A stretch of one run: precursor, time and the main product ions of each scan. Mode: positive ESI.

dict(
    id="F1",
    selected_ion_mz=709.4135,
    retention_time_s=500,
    peakList={709.4123: 100.00, 707.4929: 3.64, 707.3995: 30.27, 707.1455: 1.90, 706.4633: 1.63, 654.3518: 3.48, 653.3461: 5.56, 651.3378: 3.73, 633.3271: 1.79, 579.2750: 3.53, 523.2213: 1.63, 505.2877: 1.45, 365.1403: 3.24, 337.1058: 2.37}
)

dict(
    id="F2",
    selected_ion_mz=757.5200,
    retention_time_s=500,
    peakList={757.5198: 100.00, 755.5511: 3.86, 755.4758: 1.24, 755.4088: 0.91, 755.0449: 3.70, 754.5172: 2.01, 469.2485: 0.77, 447.3419: 1.00, 365.1403: 2.62, 255.1469: 0.75, 244.1633: 0.97, 233.1663: 1.07, 117.0902: 3.04, 81.0302: 0.82}
)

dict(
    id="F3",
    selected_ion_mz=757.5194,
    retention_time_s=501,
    peakList={757.5206: 100.00, 755.5462: 4.08, 755.0437: 1.42, 754.5533: 0.80, 754.4929: 0.99, 752.1968: 0.86, 505.3467: 0.86, 418.2935: 1.47, 366.1347: 0.74, 365.1357: 2.36, 273.1866: 1.05, 233.1758: 0.84, 175.1324: 1.56, 117.0919: 2.63}
)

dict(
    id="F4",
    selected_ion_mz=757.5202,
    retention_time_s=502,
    peakList={757.5211: 100.00, 755.5465: 4.03, 755.0423: 4.06, 754.5207: 0.78, 735.5016: 0.67, 679.4695: 0.77, 621.4154: 1.48, 448.2947: 0.62, 366.1333: 0.99, 365.1450: 0.77, 273.1900: 1.08, 244.1705: 1.23, 175.1337: 0.87, 117.0913: 0.99}
)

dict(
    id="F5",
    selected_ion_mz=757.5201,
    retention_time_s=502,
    peakList={757.5206: 100.00, 755.5439: 5.26, 755.0449: 6.66, 754.5010: 1.14, 747.0268: 0.72, 563.3733: 0.74, 331.2226: 0.80, 273.1866: 1.01, 244.1684: 0.88, 233.1733: 1.05, 215.1476: 0.84, 186.1231: 1.52, 157.1241: 0.75, 117.0899: 1.69}
)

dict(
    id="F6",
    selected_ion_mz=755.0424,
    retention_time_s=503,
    peakList={755.0468: 100.00, 752.5569: 24.07, 751.4335: 17.19, 750.1676: 16.04, 679.4523: 29.52, 621.4250: 21.78, 563.3745: 23.21, 447.2898: 38.40, 389.2521: 23.21, 273.1920: 20.92, 215.1492: 17.19, 213.1106: 16.61, 175.1320: 30.08, 117.0905: 54.15}
)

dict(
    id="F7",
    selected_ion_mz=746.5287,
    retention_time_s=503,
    peakList={746.5277: 15.98, 744.8486: 100.00, 679.4584: 20.56, 621.4119: 15.39, 563.3790: 20.56, 447.2933: 15.63, 389.2506: 15.98, 273.1889: 22.68, 244.1661: 39.38, 233.1735: 31.27, 215.1458: 45.00, 186.1233: 46.89, 175.1336: 39.38, 117.0888: 29.49}
)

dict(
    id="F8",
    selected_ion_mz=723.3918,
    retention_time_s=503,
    peakList={723.3943: 100.00, 721.4627: 7.35, 721.4176: 6.16, 720.5355: 3.85, 720.4761: 5.65, 719.4954: 5.73, 686.2831: 4.71, 667.3243: 8.98, 612.2671: 4.02, 611.2834: 6.67, 555.2081: 3.76, 521.2686: 10.35, 337.1054: 5.82, 184.8902: 3.59}
)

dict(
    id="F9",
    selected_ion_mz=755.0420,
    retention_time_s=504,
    peakList={755.0423: 100.00, 751.4177: 26.39, 746.5178: 14.39, 621.4160: 17.90, 619.4221: 12.18, 447.2919: 19.01, 389.2513: 12.73, 313.2021: 13.46, 273.1850: 30.25, 244.1689: 14.58, 233.1758: 13.65, 186.1242: 12.55, 117.0915: 29.35, 115.0722: 11.25}
)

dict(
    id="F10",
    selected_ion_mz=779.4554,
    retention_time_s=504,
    peakList={779.4554: 100.00, 777.6165: 10.42, 777.5583: 17.02, 777.4646: 7.66, 776.5485: 24.05, 775.5383: 15.11, 775.4916: 14.26, 705.3714: 9.79, 577.3393: 9.15, 404.9125: 8.72, 337.1047: 7.45, 309.2442: 7.45, 226.9491: 9.36, 184.8913: 10.42}
)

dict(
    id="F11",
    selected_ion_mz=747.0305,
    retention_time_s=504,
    peakList={745.5138: 58.74, 745.1853: 100.00, 744.8507: 67.53, 679.4667: 26.88, 621.4259: 15.34, 447.2971: 23.66, 389.2602: 17.13, 273.1796: 17.96, 244.1645: 25.56, 215.1444: 32.69, 186.1248: 25.44, 175.1322: 23.55, 117.0914: 27.00, 81.0313: 18.66}
)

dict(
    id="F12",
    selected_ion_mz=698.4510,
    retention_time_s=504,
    peakList={698.4531: 100.00, 696.4774: 4.34, 695.9776: 11.04, 695.4596: 3.35, 675.9469: 1.98, 658.5079: 1.98, 646.4319: 3.11, 415.2407: 1.98, 365.1213: 2.12, 337.0952: 2.36, 312.7061: 2.40, 287.1833: 2.69, 226.9515: 3.06, 87.0433: 13.90}
)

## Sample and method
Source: Homo sapiens
Acquired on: maXis
Material: feces
Project: Danone fermentation study
